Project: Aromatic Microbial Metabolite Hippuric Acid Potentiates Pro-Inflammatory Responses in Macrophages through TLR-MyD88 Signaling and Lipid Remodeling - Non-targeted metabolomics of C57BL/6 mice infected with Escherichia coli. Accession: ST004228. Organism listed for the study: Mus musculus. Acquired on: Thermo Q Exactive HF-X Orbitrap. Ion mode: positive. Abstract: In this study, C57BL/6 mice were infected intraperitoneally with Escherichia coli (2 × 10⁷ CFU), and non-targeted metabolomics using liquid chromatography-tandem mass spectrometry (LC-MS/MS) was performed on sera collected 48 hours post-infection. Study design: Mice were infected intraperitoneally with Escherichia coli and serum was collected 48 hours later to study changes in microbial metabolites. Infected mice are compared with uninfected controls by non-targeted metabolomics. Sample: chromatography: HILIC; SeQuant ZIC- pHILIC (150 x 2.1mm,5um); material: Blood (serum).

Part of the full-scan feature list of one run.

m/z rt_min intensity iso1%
200.1651 2.68 1.4e5 -
188.1650 2.68 1.3e5 -
147.1173 2.68 1.2e5 -
104.1073 2.70 2.6e6 -
365.2077 2.70 3.1e5 -
263.0820 2.70 2.4e5 -
264.2538 2.70 1.2e5 -
344.2285 2.72 5.9e5 -
143.0820 2.72 5.2e5 -
169.1228 2.72 4.3e5 -
173.1654 2.72 3.6e5 -
420.2599 2.72 1.6e5 -
212.1287 2.72 1.5e5 -
204.0880 2.72 1.4e5 -
137.0602 2.72 1.3e5 -
149.1177 2.74 3.5e6 8
166.1443 2.74 1.6e6 -
256.1760 2.74 1.3e6 -
133.0863 2.74 1.1e6 -
270.2796 2.74 2.1e5 -
144.1388 2.74 1.5e5 -
232.1549 2.74 1.4e5 -
200.1076 2.74 1.2e5 -
124.0972 2.75 3.7e6 -
172.1337 2.75 2.6e6 -
115.0869 2.75 1.4e6 -
193.1341 2.75 9.6e5 -
256.1662 2.75 7.4e5 -
248.2226 2.75 4.1e5 -
131.1070 2.75 3.9e5 -
400.2450 2.75 3.5e5 -
208.1549 2.75 1.9e5 -
100.1124 2.75 1.6e5 -
399.2133 2.75 1.5e5 -
464.1444 2.75 1.4e5 -
163.1486 2.75 1.2e5 -
332.1498 2.75 1.1e5 -
210.0800 2.77 2.9e6 -
212.1497 2.77 2.8e6 8
239.1493 2.77 2.2e6 -
